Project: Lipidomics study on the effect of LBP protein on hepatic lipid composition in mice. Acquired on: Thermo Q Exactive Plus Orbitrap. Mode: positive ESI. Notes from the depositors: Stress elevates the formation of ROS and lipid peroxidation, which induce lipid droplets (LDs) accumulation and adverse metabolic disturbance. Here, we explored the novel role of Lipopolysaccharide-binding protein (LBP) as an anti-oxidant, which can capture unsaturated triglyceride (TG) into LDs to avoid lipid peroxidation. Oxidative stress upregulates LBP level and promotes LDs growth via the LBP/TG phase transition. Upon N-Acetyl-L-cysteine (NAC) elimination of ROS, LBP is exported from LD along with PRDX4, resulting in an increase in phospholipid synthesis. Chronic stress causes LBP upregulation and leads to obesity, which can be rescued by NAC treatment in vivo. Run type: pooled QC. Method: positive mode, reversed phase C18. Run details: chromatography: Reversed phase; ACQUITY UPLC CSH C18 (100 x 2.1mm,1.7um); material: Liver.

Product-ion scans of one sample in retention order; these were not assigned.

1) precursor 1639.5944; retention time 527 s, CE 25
184.0738|100 / 185.0764|6 / 86.0973|6 / 806.5723|4 / 833.5911|4 / 807.5753|4 / 832.5878|4 / 125.0005|3 / 198.0897|2

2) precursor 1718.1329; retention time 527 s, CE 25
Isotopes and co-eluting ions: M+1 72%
184.0741|100 / 806.5727|18 / 807.5757|4 / 86.0974|4 / 125.0005|2 / 185.0776|2

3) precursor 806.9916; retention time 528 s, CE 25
184.0741|100 / 86.0974|4 / 125.0005|2

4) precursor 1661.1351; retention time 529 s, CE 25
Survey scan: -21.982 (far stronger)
671.5040|100 / 645.4882|97 / 828.5549|89 / 854.5704|88 / 795.4969|60 / 769.4813|58 / 146.9825|41 / 86.0974|40 / 672.5076|17 / 646.4918|15

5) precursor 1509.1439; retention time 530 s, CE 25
184.0741|100 / 806.5732|9 / 703.5777|5 / 86.0974|3

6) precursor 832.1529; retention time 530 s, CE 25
184.0740|100 / 508.2155|11 / 633.6366|11 / 458.4224|10 / 332.0404|9

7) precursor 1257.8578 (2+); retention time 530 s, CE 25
854.5702|100 / 671.5041|94 / 795.4966|69 / 828.5545|52 / 645.4880|45 / 769.4814|32 / 86.0974|25 / 146.9825|24 / 855.5742|23 / 672.5067|16

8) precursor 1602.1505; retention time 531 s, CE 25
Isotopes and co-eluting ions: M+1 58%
184.0742|100 / 832.5883|8 / 770.5743|7 / 86.0974|6 / 198.0901|3 / 185.0776|2 / 104.1080|2

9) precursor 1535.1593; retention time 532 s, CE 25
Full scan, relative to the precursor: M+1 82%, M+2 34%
184.0742|100 / 832.5887|10 / 703.5784|5 / 86.0974|4

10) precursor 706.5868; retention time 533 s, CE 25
184.0741|100 / 185.0775|4 / 186.0786|4 / 86.0974|4

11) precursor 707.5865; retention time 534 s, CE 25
184.0741|100 / 185.0775|16 / 86.0974|3 / 186.0785|2

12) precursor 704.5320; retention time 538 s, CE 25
184.0741|100 / 185.0775|16 / 86.0974|4 / 125.0005|2

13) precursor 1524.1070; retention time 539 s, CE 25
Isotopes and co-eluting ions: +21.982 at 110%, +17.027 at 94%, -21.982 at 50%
184.0741|100 / 732.5569|16 / 733.5591|4 / 185.0775|4 / 86.0973|4

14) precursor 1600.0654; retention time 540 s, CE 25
623.5059|100 / 184.0742|22 / 624.5093|21 / 651.5378|6 / 782.5720|3 / 313.2748|3 / 95.0864|3 / 91.0552|2 / 81.0709|2

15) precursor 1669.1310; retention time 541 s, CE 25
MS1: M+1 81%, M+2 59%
184.0741|100 / 782.5723|21 / 86.0974|3

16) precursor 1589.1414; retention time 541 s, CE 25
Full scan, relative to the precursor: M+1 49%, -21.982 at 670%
184.0741|100 / 806.5724|10 / 782.5724|9 / 86.0974|5 / 807.5761|2 / 185.0774|2 / 198.0898|2 / 125.0005|2

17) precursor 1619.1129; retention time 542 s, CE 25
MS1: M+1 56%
184.0742|100 / 782.5728|13 / 732.5573|5 / 185.0775|4 / 86.0974|4 / 783.5759|3

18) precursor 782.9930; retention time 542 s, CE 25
184.0741|100 / 86.0973|5 / 125.0005|3

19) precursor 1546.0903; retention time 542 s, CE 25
184.0740|100 / 782.5718|24 / 86.0973|3

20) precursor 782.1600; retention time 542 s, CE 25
184.0741|100 / 86.0973|4 / 430.4924|3 / 381.3747|3 / 538.2327|2 / 340.8212|2

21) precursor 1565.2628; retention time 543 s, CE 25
184.0736|100 / 86.0974|11 / 782.5726|8 / 125.0006|6 / 198.0898|3 / 104.1079|2

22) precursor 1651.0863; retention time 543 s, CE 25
623.5057|100 / 624.5089|10 / 313.2747|3 / 95.0864|3 / 91.0551|3 / 81.0708|2 / 239.2378|2 / 131.0862|2

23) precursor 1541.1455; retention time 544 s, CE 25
184.0741|100 / 758.5726|9 / 782.5724|9 / 86.0974|4 / 185.0772|2 / 783.5757|2 / 759.5754|2

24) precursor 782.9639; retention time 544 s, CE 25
184.0741|100 / 86.0973|5 / 125.0005|3

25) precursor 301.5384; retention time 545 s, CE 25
196.1447|100 / 252.8827|100 / 232.1840|92 / 168.0266|92 / 106.0811|87

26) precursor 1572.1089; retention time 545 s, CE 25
184.0741|100 / 808.5879|16 / 782.5717|4 / 86.0974|3

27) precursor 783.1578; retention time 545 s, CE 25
184.0741|100 / 86.0974|5 / 125.0005|3

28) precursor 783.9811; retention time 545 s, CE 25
184.0742|100 / 185.0776|13 / 86.0974|5 / 125.0005|3

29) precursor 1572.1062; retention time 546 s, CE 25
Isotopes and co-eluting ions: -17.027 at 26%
184.0739|100 / 808.5875|12 / 782.5723|5 / 86.0973|4 / 809.5909|2 / 125.0005|2

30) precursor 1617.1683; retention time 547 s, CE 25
184.0739|100 / 808.5875|14 / 86.0973|5 / 809.5910|4 / 185.0770|3 / 125.0005|2

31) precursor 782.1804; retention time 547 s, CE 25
184.0742|100 / 185.1402|20 / 551.6158|16 / 431.9553|16 / 275.7440|16 / 110.9273|15 / 146.0368|14

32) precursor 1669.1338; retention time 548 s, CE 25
184.0741|100 / 782.5721|24 / 86.0973|3

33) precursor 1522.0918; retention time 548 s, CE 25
184.0741|100 / 758.5726|16 / 759.5757|5 / 86.0974|3 / 732.5569|3 / 185.0774|3

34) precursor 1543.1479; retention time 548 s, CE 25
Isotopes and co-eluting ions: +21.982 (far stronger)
184.0741|100 / 185.0773|13 / 783.5762|5 / 759.5758|5 / 86.0974|4 / 784.5789|3 / 760.5793|3 / 186.0783|3 / 758.5727|3 / 782.5721|3

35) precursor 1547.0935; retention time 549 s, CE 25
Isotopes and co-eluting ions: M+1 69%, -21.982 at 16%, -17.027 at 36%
184.0741|100 / 782.5724|19 / 783.5761|6 / 86.0974|3 / 185.0774|3

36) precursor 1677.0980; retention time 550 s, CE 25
649.5217|100 / 184.0741|3 / 339.2914|3 / 95.0864|3 / 265.2537|2 / 81.0709|2

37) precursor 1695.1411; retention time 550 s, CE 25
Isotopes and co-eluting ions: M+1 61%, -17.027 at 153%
184.0742|100 / 808.5883|19 / 86.0973|4

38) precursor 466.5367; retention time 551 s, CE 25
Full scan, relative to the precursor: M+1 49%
466.5363|100 / 116.6289|1

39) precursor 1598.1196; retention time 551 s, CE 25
184.0740|100 / 808.5879|24 / 86.0973|3

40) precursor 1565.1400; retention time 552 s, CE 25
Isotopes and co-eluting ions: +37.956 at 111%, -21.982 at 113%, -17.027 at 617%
184.0741|100 / 782.5722|7 / 806.5725|6 / 758.5726|6 / 86.0974|5

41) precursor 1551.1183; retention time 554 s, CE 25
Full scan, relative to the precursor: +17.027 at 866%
184.0741|100 / 185.0774|12 / 759.5754|11 / 758.5727|7 / 760.5786|6 / 86.0973|4 / 186.0783|3 / 125.0005|2

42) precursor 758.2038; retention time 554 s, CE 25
184.0742|100 / 86.0975|5 / 606.7404|2 / 125.0010|2 / 168.0341|2 / 527.1664|2

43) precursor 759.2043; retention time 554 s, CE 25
184.0741|100 / 86.0974|5 / 125.0005|3

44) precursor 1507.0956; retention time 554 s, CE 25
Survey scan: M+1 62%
184.0742|100 / 758.5726|24 / 86.0974|2

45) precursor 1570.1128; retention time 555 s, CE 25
184.0739|100 / 758.5719|19 / 759.5750|5 / 86.0973|3 / 185.0771|3

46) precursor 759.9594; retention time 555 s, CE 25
184.0741|100 / 185.0775|14 / 86.0974|5 / 125.0006|3

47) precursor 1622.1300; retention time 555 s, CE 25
184.0741|100 / 758.5726|19 / 759.5755|4 / 86.0974|3

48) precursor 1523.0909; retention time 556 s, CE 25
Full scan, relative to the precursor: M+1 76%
184.0741|100 / 758.5725|17 / 185.0775|8 / 186.0784|6 / 86.0974|4 / 759.5759|3 / 761.5817|2 / 125.0005|2

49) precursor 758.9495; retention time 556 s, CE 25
184.0741|100 / 86.0974|5 / 125.0005|3

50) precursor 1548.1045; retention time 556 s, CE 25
184.0741|100 / 758.5724|20 / 502.3314|6 / 86.0974|5 / 185.0775|4 / 198.0899|4 / 478.3317|3 / 186.0785|2

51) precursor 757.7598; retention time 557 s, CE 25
184.0743|100 / 582.3348|11 / 193.0065|11 / 502.5651|11 / 144.8712|10 / 156.9496|9

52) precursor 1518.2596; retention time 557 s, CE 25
184.0737|100 / 86.0974|11 / 185.0755|8 / 759.5756|7 / 758.5728|6 / 125.0006|6 / 198.0898|3 / 104.1079|2

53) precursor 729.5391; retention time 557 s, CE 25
184.0744|100 / 588.5092|32 / 301.5639|12 / 301.5208|8 / 86.0975|3 / 87.5074|3 / 76.5669|3 / 80.2414|3

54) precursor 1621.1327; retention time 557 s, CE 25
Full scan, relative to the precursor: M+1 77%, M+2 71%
184.0742|100 / 758.5729|16 / 86.0974|3 / 808.5884|2

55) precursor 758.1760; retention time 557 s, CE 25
184.0742|100 / 427.7275|9 / 509.2137|9 / 284.7010|8

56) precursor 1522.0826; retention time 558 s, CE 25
184.0741|100 / 185.0774|19 / 186.0784|13 / 758.5728|10 / 761.5818|7 / 760.5786|7 / 762.5844|4 / 759.5754|4 / 86.0973|4

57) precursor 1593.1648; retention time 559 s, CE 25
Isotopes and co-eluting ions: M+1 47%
184.0740|100 / 86.0973|5 / 808.5873|4 / 784.5880|4 / 758.5722|4 / 834.6036|4 / 185.0772|3 / 198.0898|2 / 125.0005|2 / 780.5546|2

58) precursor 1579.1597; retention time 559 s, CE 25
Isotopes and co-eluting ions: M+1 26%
184.0741|100 / 758.5726|9 / 820.5884|9 / 86.0974|5 / 185.0773|2 / 821.5925|2 / 198.0899|2

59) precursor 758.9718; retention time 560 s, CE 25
184.0742|100 / 86.0974|5 / 125.0006|3

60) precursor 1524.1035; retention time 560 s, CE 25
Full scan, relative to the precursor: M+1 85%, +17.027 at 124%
184.0740|100 / 784.5880|20 / 86.0973|3
